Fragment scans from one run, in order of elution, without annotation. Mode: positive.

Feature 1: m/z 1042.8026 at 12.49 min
Intermediate: 158.9663 / 228.9504 / 294.9238 / 295.9397 / 313.9650 / 336.9215 / 363.9231 / 380.3464 / 431.9302 / 446.8838 / 469.9250 / 499.9131 / 511.7594 / 578.5250 / 636.8940 / 704.8668 / 791.7909 / 838.8488 / 978.6718. Dominant: 226.9475 / 362.9236 / 430.9132 / 498.9017 / 566.8884 / 634.8799 / 635.8791 / 702.8620 / 770.8460.

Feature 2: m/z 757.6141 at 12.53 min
Intermediate: 90.9745 / 158.9604 / 409.1313 / 444.2360 / 470.9261 / 488.8566 / 566.8936 / 617.4977 / 618.5221 / 619.4971 / 624.8340 / 676.8503 / 677.8656 / 689.5586 / 692.8288 / 693.8245 / 702.9865 / 712.8461 / 741.8391 / 755.5961. Dominant: 129.9809 / 226.9512 / 294.9368 / 350.7558 / 362.9217 / 605.8884 / 673.8920 / 757.6107.

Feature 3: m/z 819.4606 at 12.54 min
Minor: 218.9141 / 224.9564 / 227.9453 / 277.1863 / 294.9369 / 343.2040 / 362.9285 / 383.2468 / 456.1477 / 463.8651 / 498.8921 / 514.8969 / 527.8616 / 570.8571 / 589.8473 / 590.5096 / 601.1826 / 612.4732 / 616.4918 / 617.4875 / 634.8828 / 694.8517 / 702.8691 / 800.6061 / 817.5764. Intermediate: 228.9590. Dominant: 158.9619 / 226.9500.

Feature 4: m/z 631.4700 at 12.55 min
Minor: 109.1053 / 131.0813 / 147.1201 / 176.9780 / 203.1288 / 216.9222 / 227.0028 / 227.9518 / 228.9500 / 244.9384 / 253.1995 / 294.9306 / 319.2124 / 353.0628 / 353.0927 / 403.3027 / 429.0033 / 431.3272 / 431.9054 / 437.1763 / 473.8931 / 515.4841 / 601.3589 / 629.5934. Intermediate: 362.9252 / 430.9189. Dominant: 158.9599 / 226.9490.

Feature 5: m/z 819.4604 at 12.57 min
Minor: 90.9782 / 159.9679 / 219.0288 / 230.0352 / 265.9577 / 266.9705 / 269.1276 / 294.9333 / 309.9534 / 362.8978 / 362.9272 / 364.9290 / 393.8975 / 429.2065 / 440.9360 / 465.2159 / 553.4078 / 566.9262 / 616.4886 / 681.5929 / 685.6331 / 750.3671 / 815.4668. Intermediate: 430.9028 / 615.4946 / 817.5977. Dominant: 158.9622 / 226.9477.

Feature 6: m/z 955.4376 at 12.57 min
Minor: 129.9852 / 227.9480 / 228.9619 / 266.9803 / 277.1695 / 297.1831 / 325.1599 / 430.9199 / 430.9838 / 431.9015 / 434.8805 / 463.2520 / 566.4904 / 609.4031 / 610.9123 / 615.4991 / 642.5274 / 668.8270 / 672.6514 / 686.4462 / 741.8757 / 744.8655 / 812.8166. Intermediate: 158.9609 / 265.9666 / 362.9223 / 522.5977. Dominant: 226.9494.

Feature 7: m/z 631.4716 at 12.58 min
Minor: 90.9782 / 95.0644 / 159.9679 / 216.9162 / 227.9537 / 247.1648 / 260.7378 / 263.1285 / 264.1195 / 269.1667 / 284.9081 / 339.1784 / 354.8823 / 365.1534 / 420.9533 / 427.2281 / 430.9051 / 430.9130 / 490.8650 / 565.5481 / 566.8741 / 567.3338 / 577.3466 / 629.5629. Intermediate: 158.9616 / 294.9365 / 362.9199. Dominant: 226.9498.

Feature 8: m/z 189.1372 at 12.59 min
Minor: 129.9556 / 134.1567 / 146.0885 / 150.1918 / 158.0930 / 174.1273. Intermediate: 91.0541 / 106.0687 / 121.0917 / 133.0845 / 135.0965 / 149.1174 / 150.1251 / 160.1087 / 173.1040 / 189.1373. Dominant: 134.0943.

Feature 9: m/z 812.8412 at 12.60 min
Intermediate: 216.9219 / 218.9167 / 265.9630 / 336.9199 / 362.9146 / 401.9325 / 402.9304 / 404.9203 / 405.9121 / 430.9099 / 431.9177 / 469.9236 / 470.9310 / 474.9196 / 481.2032 / 498.9153 / 519.0773 / 540.8955 / 558.5646 / 605.9009 / 608.8804 / 674.6292 / 676.6208 / 679.4763 / 715.8762 / 741.8535. Dominant: 150.1263 / 226.9484.

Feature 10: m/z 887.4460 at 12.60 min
Intermediate: 164.0766 / 198.9578 / 265.9533 / 391.9050 / 430.9124 / 472.8964 / 498.9046 / 498.9668 / 538.5315 / 570.8466 / 570.8989 / 591.4376 / 605.4443 / 614.5475 / 615.4836 / 615.5215 / 615.5580 / 616.5571 / 634.8768 / 645.8911 / 651.8935 / 659.5685 / 818.5892 / 878.1822 / 884.5573. Dominant: 158.9644 / 226.9491 / 294.9385.

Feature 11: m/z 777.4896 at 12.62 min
Intermediate: 90.9780 / 182.1055 / 191.1779 / 195.1026 / 203.2616 / 242.9182 / 251.1257 / 265.9662 / 362.9248 / 378.9052 / 430.9065 / 467.9406 / 469.9274 / 498.8864 / 507.1305 / 514.8911 / 536.4132 / 566.8885 / 634.8889 / 643.5215 / 644.7327 / 676.8636 / 706.6051 / 707.6204. Dominant: 158.9610 / 226.9492 / 641.5063 / 642.5102.

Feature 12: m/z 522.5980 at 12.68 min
Minor: 158.9651 / 200.9494 / 209.9125 / 212.2285 / 226.9444 / 241.1012 / 256.2550 / 268.2924 / 270.3096 / 271.3130 / 273.2637 / 276.2327 / 310.1742 / 323.1426 / 359.0184 / 385.1658 / 455.4038 / 477.6913 / 485.3688 / 501.8388 / 512.7221 / 518.9835 / 519.2592 / 519.3135 / 519.6901 / 520.5887. Dominant: 522.5945.

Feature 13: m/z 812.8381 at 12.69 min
Intermediate: 135.1013 / 151.1275 / 216.9279 / 242.9219 / 336.9280 / 378.9052 / 383.0712 / 401.9306 / 404.9249 / 406.9557 / 469.9141 / 472.9062 / 498.9070 / 542.9333 / 606.8970 / 608.8712 / 629.8776 / 673.5448 / 673.8702 / 720.9872 / 745.5665 / 770.8229 / 770.8616. Dominant: 150.1267 / 158.9637 / 226.9475 / 362.9276 / 540.8911.

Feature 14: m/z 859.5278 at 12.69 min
Intermediate: 132.9884 / 175.0847 / 183.0524 / 191.9330 / 227.9505 / 271.9821 / 294.9330 / 311.9222 / 379.9187 / 381.9930 / 401.9367 / 431.9181 / 432.9404 / 447.9048 / 450.9003 / 498.8891 / 515.8905 / 540.8761 / 770.8284 / 787.5565 / 811.8790 / 856.5089. Dominant: 158.9646 / 226.9497 / 362.9240 / 430.9095 / 566.8887 / 859.5311.

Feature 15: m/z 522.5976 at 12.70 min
Minor: 135.0023 / 139.0651 / 158.9581 / 200.9539 / 226.9559 / 228.9717 / 270.3215 / 282.2731 / 304.2313 / 323.2474 / 336.9291 / 341.0735 / 368.6847 / 386.9776 / 393.2197 / 452.4668 / 464.5137 / 481.9913 / 483.6746 / 492.8042 / 507.1824 / 519.0160 / 519.8875 / 520.2182 / 520.4815 / 520.5405 / 520.6223. Dominant: 522.5948.

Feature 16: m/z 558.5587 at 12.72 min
Minor: 298.9089 / 304.2591 / 318.8150 / 323.8918 / 342.8769 / 352.9037 / 465.4235 / 555.4481 / 556.5369. Intermediate: 148.9632 / 158.9782 / 162.9397 / 226.9794 / 230.9273 / 259.1183 / 299.9110 / 310.1016 / 330.2481 / 348.8915 / 366.9023 / 434.9001 / 436.8930 / 487.7805 / 502.8887 / 556.1519. Dominant: 216.9194 / 226.9502 / 558.5590.

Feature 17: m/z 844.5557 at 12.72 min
Intermediate: 117.0746 / 158.9649 / 160.9693 / 228.9503 / 258.1517 / 265.9643 / 310.0876 / 362.9115 / 430.9139 / 437.8795 / 498.9211 / 504.8812 / 566.8824 / 581.3503 / 582.3662 / 584.3777 / 584.4140 / 605.9219 / 613.4700 / 707.6368 / 708.6374 / 709.8376 / 770.8696 / 786.5747. Dominant: 226.9484 / 364.9378 / 706.6123 / 844.5568.

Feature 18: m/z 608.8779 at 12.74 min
Intermediate: 129.9878 / 158.9612 / 174.9350 / 201.9473 / 242.9160 / 265.9550 / 266.9679 / 297.0294 / 311.9123 / 333.9554 / 334.9589 / 337.9268 / 338.9226 / 352.2261 / 362.9265 / 375.9421 / 402.9276 / 404.9092 / 405.9214 / 430.9105 / 471.1078 / 472.9053 / 510.3061 / 566.8882 / 606.5533. Dominant: 200.9512 / 226.9496 / 336.9260.

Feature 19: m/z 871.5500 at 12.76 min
Intermediate: 249.1528 / 294.9396 / 324.9521 / 365.1461 / 431.9196 / 488.8612 / 540.8719 / 581.3470 / 594.2929 / 602.1981 / 611.4738 / 626.8674 / 634.8654 / 714.8715 / 770.8391 / 772.8970 / 803.6000 / 869.3478 / 869.6002. Dominant: 158.9623 / 226.9507 / 227.9496 / 362.9253 / 430.9155 / 498.8948 / 566.8798 / 702.8577 / 871.5422.

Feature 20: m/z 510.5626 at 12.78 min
Minor: 90.9725 / 135.0018 / 158.9626 / 230.9295 / 282.3043 / 283.3168 / 331.1046 / 383.2818 / 422.4777 / 508.8986. Intermediate: 128.1155 / 174.9293 / 175.9547 / 216.9220 / 226.9472 / 254.2857 / 258.2755 / 266.9737 / 268.3021 / 284.2920 / 287.2998 / 492.5492 / 493.5555 / 494.5270 / 508.3331 / 508.5797 / 508.8402. Dominant: 510.5599.

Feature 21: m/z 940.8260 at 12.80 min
Minor: 420.7159. Intermediate: 158.9586 / 228.9435 / 228.9706 / 265.9630 / 294.9312 / 362.9239 / 393.3007 / 430.9065 / 431.9229 / 446.9233 / 498.9019 / 551.4190 / 571.5074 / 605.8829 / 673.8795 / 707.6090 / 707.6672 / 805.6408 / 833.8739 / 838.8293 / 871.5496 / 872.5325 / 875.7064 / 877.8720 / 906.8085 / 906.8592. Dominant: 226.9499.

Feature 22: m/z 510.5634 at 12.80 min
Minor: 174.9370 / 181.0864 / 191.0679 / 200.9530 / 226.9633 / 237.1432 / 243.9209 / 246.9049 / 255.2934 / 259.0498 / 268.2943 / 283.3260 / 287.2961 / 374.2063 / 443.2913 / 507.7493 / 508.2427. Intermediate: 254.2827 / 258.2784 / 282.3157 / 284.1776 / 286.3277 / 376.3074 / 395.4468 / 492.5478 / 493.5409 / 508.5784. Dominant: 510.5578.

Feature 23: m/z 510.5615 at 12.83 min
Minor: 140.9623 / 158.9622 / 169.0358 / 174.9315 / 216.9098 / 233.1116 / 238.9453 / 251.0876 / 282.3058 / 286.3049 / 305.2196 / 339.0786 / 357.1382 / 393.1621 / 401.3333 / 459.9796 / 493.5461 / 506.7984. Intermediate: 129.9841 / 226.9480 / 254.2773 / 258.2749 / 492.5442 / 508.3239 / 508.5758. Dominant: 510.5577.

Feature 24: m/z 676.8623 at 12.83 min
Intermediate: 90.9761 / 238.1124 / 333.2185 / 337.9230 / 362.9199 / 402.9377 / 406.9546 / 451.8716 / 469.9183 / 471.8185 / 472.8882 / 475.1183 / 477.1551 / 537.9211 / 538.9189 / 540.8962 / 583.8815 / 634.8600 / 674.9485. Dominant: 200.9472 / 226.9492 / 265.9582 / 336.9230 / 363.9280 / 401.9383 / 404.9113 / 430.9099 / 447.9032.

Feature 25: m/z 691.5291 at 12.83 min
Intermediate: 150.1232 / 197.9694 / 218.9163 / 221.9628 / 242.9211 / 342.3259 / 360.0023 / 362.9262 / 363.9380 / 375.9364 / 385.1609 / 404.9054 / 407.2437 / 430.9110 / 498.8815 / 499.9222 / 621.5119 / 654.8632 / 682.8305 / 689.4772 / 689.5677. Dominant: 129.9917 / 158.9604 / 216.9184 / 226.9497 / 352.8920 / 472.9042 / 691.5229.

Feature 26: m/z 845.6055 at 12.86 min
Intermediate: 132.9901 / 152.9280 / 227.0827 / 369.0452 / 437.8529 / 488.8457 / 502.2159 / 574.2689 / 617.9051 / 644.9184 / 668.5928 / 677.8774 / 683.6568 / 705.5107 / 706.5452 / 785.5827. Dominant: 158.9614 / 226.9491 / 321.0305 / 362.9230 / 430.9084 / 446.8894 / 570.8608 / 706.6346 / 707.6317 / 708.6512 / 713.0069 / 845.6015.

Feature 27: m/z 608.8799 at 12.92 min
Intermediate: 106.9460 / 129.8935 / 129.9805 / 140.9569 / 174.9438 / 197.9776 / 203.9619 / 223.9825 / 227.9574 / 230.0637 / 242.9169 / 243.9353 / 294.9327 / 310.3191 / 311.9409 / 334.9921 / 355.9265 / 383.3068 / 403.0836 / 434.8772 / 544.3676 / 605.4626 / 606.4813. Dominant: 158.9610 / 200.9484 / 226.9480 / 265.9598 / 336.9178.

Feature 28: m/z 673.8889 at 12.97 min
Intermediate: 90.9735 / 141.9270 / 151.1260 / 175.9474 / 197.9645 / 242.9238 / 251.9506 / 266.9582 / 268.9335 / 294.9378 / 312.0527 / 329.2246 / 336.2747 / 336.9181 / 352.8945 / 362.9167 / 366.9012 / 401.9330 / 404.9027 / 430.9091 / 434.8887 / 446.6797 / 475.8788 / 575.4775. Dominant: 150.1257 / 200.9514 / 226.9460 / 265.9631.

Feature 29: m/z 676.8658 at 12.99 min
Intermediate: 227.9531 / 242.9159 / 269.9382 / 294.9346 / 298.1962 / 334.9654 / 378.9027 / 379.9028 / 432.9314 / 446.8818 / 469.9332 / 470.9046 / 514.8411 / 515.8966 / 540.8752 / 605.4752 / 608.8835 / 645.7682 / 673.5322. Dominant: 200.9505 / 226.9451 / 265.9543 / 336.9206 / 362.9211 / 401.9326 / 404.9094 / 430.9086 / 472.8997.

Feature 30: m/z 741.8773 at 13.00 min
Intermediate: 129.9792 / 135.0096 / 197.9661 / 203.0981 / 227.9456 / 294.9381 / 333.9463 / 379.9222 / 381.2695 / 401.9268 / 402.9463 / 426.9149 / 430.9068 / 436.8909 / 472.8815 / 525.5762 / 660.8709 / 698.4838 / 702.8826. Dominant: 158.9584 / 200.9477 / 226.9460 / 265.9596 / 336.9212 / 362.9251 / 404.9068 / 508.9268 / 676.6058.

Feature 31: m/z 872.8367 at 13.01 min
Intermediate: 152.0690 / 217.0982 / 227.9453 / 228.9500 / 289.1310 / 294.9322 / 349.2691 / 354.8855 / 396.1354 / 420.9074 / 431.9220 / 469.9192 / 530.8586 / 566.8759 / 598.8600 / 627.4946 / 634.8551 / 635.8929 / 702.8552 / 703.8318 / 706.8339 / 838.8510 / 869.6768. Dominant: 158.9616 / 226.9464 / 362.9214 / 430.9071 / 770.8459.

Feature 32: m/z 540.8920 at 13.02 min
Intermediate: 129.9830 / 130.9884 / 132.9798 / 161.1220 / 165.0014 / 174.9351 / 197.0820 / 197.9743 / 200.9790 / 208.8876 / 223.1334 / 255.1984 / 261.1590 / 265.9523 / 268.2142 / 271.1556 / 278.1909 / 281.0029 / 334.9687 / 336.9150 / 362.9200 / 379.0107 / 430.9125 / 508.7444 / 537.5951. Dominant: 158.9604 / 200.9450 / 226.9489.

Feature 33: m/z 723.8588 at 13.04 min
Intermediate: 134.0098 / 158.9655 / 164.1383 / 227.9554 / 265.9569 / 294.9191 / 336.9134 / 354.8813 / 362.9167 / 386.8028 / 392.2311 / 430.9080 / 449.8932 / 461.3116 / 470.9239 / 472.9089 / 498.8983 / 566.8660 / 567.8810 / 590.5479 / 590.5931 / 598.8536 / 608.8685 / 634.8665 / 668.8849 / 676.8431 / 685.4259. Dominant: 226.9453.

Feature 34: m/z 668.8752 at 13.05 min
Minor: 167.0373 / 199.1295 / 227.8941 / 227.9474 / 228.9460 / 242.9245 / 363.9100 / 378.8826 / 393.1068 / 420.8827 / 432.8934 / 464.8687 / 474.9617 / 568.9157 / 603.4652 / 604.4851 / 638.3742 / 638.8489 / 666.6277. Intermediate: 158.9575 / 294.9318 / 431.9126 / 498.8935 / 566.8781 / 634.8695. Dominant: 226.9463 / 362.9178 / 430.9051.

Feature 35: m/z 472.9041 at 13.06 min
Intermediate: 191.0135 / 200.0602 / 288.0389 / 384.3918 / 407.2677 / 414.2943 / 468.4134. Dominant: 130.9838 / 134.9963 / 150.1266 / 158.9604 / 173.0761 / 176.9306 / 200.9493 / 226.9577 / 242.9372 / 265.9489 / 285.1145 / 313.9743 / 325.0984 / 380.7599 / 415.2143 / 471.3168.

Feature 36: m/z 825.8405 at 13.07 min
Intermediate: 132.9844 / 158.9581 / 200.9491 / 263.1309 / 276.9242 / 294.9637 / 336.9200 / 350.9260 / 359.2401 / 363.9062 / 401.9674 / 420.8957 / 459.2752 / 472.9177 / 488.8529 / 515.8658 / 557.8480 / 566.9000 / 583.8995 / 608.8584 / 620.9309 / 693.0284 / 823.7349. Dominant: 226.9456 / 362.9202 / 430.9025 / 498.8991 / 556.8423.

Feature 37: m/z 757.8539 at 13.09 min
Intermediate: 226.9973 / 291.1860 / 294.9371 / 395.1980 / 401.9164 / 404.9066 / 420.8904 / 430.3269 / 478.8397 / 488.8673 / 499.8927 / 537.8986 / 566.8889 / 608.8863 / 624.8510 / 634.8759 / 690.5385 / 742.5731 / 744.8458 / 755.4626 / 755.5302. Dominant: 158.9590 / 226.9457 / 362.9270 / 430.9051 / 472.8942 / 498.9011 / 556.8533.

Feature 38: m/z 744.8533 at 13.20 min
Minor: 269.9585 / 408.9027 / 414.2809 / 431.1962 / 442.8678 / 498.9691 / 500.8915 / 539.3240 / 570.8921 / 583.9044. Intermediate: 158.9628 / 242.9215 / 267.9578 / 270.9768 / 294.9365 / 379.8929 / 431.9192 / 446.8871 / 472.9034 / 498.8961 / 566.8850 / 702.8705. Dominant: 200.9488 / 226.9499 / 336.9248 / 362.9277 / 404.9130 / 430.9142.

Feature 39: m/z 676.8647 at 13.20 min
Minor: 308.8798. Intermediate: 158.9617 / 172.1118 / 174.9363 / 216.9141 / 243.9261 / 311.1435 / 332.3529 / 401.9382 / 430.9136 / 431.9528 / 446.8878 / 477.1277 / 498.8997 / 540.8823 / 566.8910 / 582.8701 / 582.9189 / 583.8755 / 634.8946 / 651.8711. Dominant: 200.9495 / 226.9488 / 242.9233 / 336.9243 / 362.9213 / 404.9148 / 472.9055.

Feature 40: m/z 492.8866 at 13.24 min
Minor: 162.9371 / 174.9450 / 212.9545 / 216.9461 / 219.1031 / 221.9340 / 224.9349 / 238.8943 / 238.9466 / 242.9224 / 254.1319 / 262.9183 / 271.1171 / 271.8976 / 271.9599 / 289.9044 / 290.9195 / 300.9132 / 316.9130 / 326.9109 / 350.8981 / 368.8986 / 396.2127 / 410.8404 / 418.8624. Intermediate: 158.9637. Dominant: 220.9316 / 288.9206.

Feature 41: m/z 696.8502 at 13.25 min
Minor: 106.9481 / 174.9325 / 200.9486 / 217.1044 / 228.9619 / 232.8820 / 304.8925 / 354.8833 / 408.9144 / 418.8735 / 472.8332 / 486.8585 / 488.8704 / 519.8458 / 546.8742 / 554.8810 / 564.8163 / 696.8481. Intermediate: 158.9632 / 220.9289 / 242.9269 / 289.9262 / 290.9182 / 356.9075 / 424.8954 / 466.8799. Dominant: 226.9490 / 288.9200.

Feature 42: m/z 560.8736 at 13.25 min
Minor: 90.9777 / 106.9481 / 116.9863 / 158.9279 / 191.9997 / 218.9352 / 221.1198 / 227.9489 / 243.9191 / 262.9349 / 278.8960 / 289.9276 / 290.9299 / 356.9089 / 386.8795 / 414.8883 / 424.8918 / 446.8915 / 447.9271 / 464.8610 / 472.8635 / 474.2321 / 546.8184. Intermediate: 158.9626 / 226.9496 / 350.8852. Dominant: 220.9325 / 288.9208.

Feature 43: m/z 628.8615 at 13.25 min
Minor: 106.9481 / 160.9667 / 200.9499 / 202.9534 / 205.8642 / 218.9214 / 242.9227 / 271.8943 / 289.9223 / 290.9186 / 292.9103 / 323.9920 / 335.8922 / 350.9000 / 356.9083 / 392.8763 / 419.8787 / 420.9096 / 424.8970 / 444.8785 / 492.8968 / 496.7971 / 542.7955 / 610.4370. Intermediate: 158.9624 / 220.9337 / 226.9497. Dominant: 288.9207.

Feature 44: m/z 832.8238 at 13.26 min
Intermediate: 106.9481 / 158.9633 / 200.9493 / 227.9560 / 242.9187 / 308.8865 / 310.9011 / 356.9089 / 362.9026 / 394.8788 / 416.1500 / 425.8961 / 431.9110 / 488.8842 / 490.8708 / 494.9004 / 498.8907 / 527.2045 / 536.8721 / 540.8823 / 552.8622 / 560.8937 / 696.8428 / 758.8047. Dominant: 226.9485 / 288.9218 / 424.8963 / 492.8790.

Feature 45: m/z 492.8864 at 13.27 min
Minor: 198.9214 / 204.9508 / 206.9243 / 216.9190 / 221.9294 / 222.9396 / 226.9554 / 232.9307 / 268.8892 / 282.9010 / 291.9059 / 300.9102 / 324.1163 / 338.1125 / 351.8929 / 354.8034 / 363.9334 / 412.8423 / 426.9441 / 448.8190 / 474.8418 / 491.3146. Intermediate: 158.9612 / 289.9286 / 336.8902 / 350.8879. Dominant: 220.9315 / 288.9208.

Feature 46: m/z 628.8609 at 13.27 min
Minor: 174.9477 / 188.0976 / 216.9220 / 254.8772 / 289.9247 / 290.9129 / 292.9052 / 304.9144 / 347.8983 / 350.8943 / 353.9267 / 363.0493 / 401.9325 / 418.8925 / 424.8809 / 438.8946 / 466.8645 / 466.8968 / 486.8680 / 488.8517 / 556.8682 / 562.1359 / 594.8404. Intermediate: 158.9627 / 220.9327 / 226.9516 / 356.9067. Dominant: 288.9204.

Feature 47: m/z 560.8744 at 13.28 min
Minor: 195.0695 / 221.9243 / 222.9341 / 236.9228 / 250.9400 / 276.9342 / 289.9302 / 298.9215 / 346.8820 / 364.8756 / 364.9250 / 366.9962 / 378.8951 / 399.9161 / 416.8635 / 422.8254 / 428.8626 / 454.8431 / 558.8377. Intermediate: 90.9800 / 158.9651 / 226.9492 / 318.8671 / 354.8959 / 418.8756 / 424.9315. Dominant: 220.9334 / 288.9206.

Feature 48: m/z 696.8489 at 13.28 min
Minor: 158.9638 / 288.9686 / 289.9174 / 292.9132 / 305.1681 / 308.8855 / 354.8821 / 369.9072 / 392.9026 / 424.9520 / 460.8860 / 474.8678 / 476.8214 / 490.8206 / 493.8721 / 511.2088 / 523.8038 / 534.8571 / 550.9009 / 625.8380. Intermediate: 106.9478 / 129.9829 / 220.9353 / 300.9304 / 356.9113 / 424.8925. Dominant: 226.9483 / 288.9202.

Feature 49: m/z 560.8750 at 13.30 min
Minor: 444.8115. Intermediate: 158.9620 / 206.9165 / 262.9188 / 289.9178 / 290.9169 / 292.9109 / 308.8971 / 322.0819 / 336.9108 / 350.8906 / 351.9091 / 354.9052 / 372.8656 / 372.8963 / 394.8591 / 399.8698 / 412.8721 / 418.8788 / 421.1589 / 428.8641 / 438.0627 / 447.8809 / 460.7936 / 530.8254 / 538.8154. Dominant: 220.9312 / 288.9205.

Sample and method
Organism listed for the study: Scleractinia
Mass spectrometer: maXis
Preparation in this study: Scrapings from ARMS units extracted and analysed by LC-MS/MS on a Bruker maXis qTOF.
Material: ARMS unit scrapings
Setting: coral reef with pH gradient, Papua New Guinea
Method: maXis qTOF LC-MS
Title: Papua New Guinea pH gradient ARMS
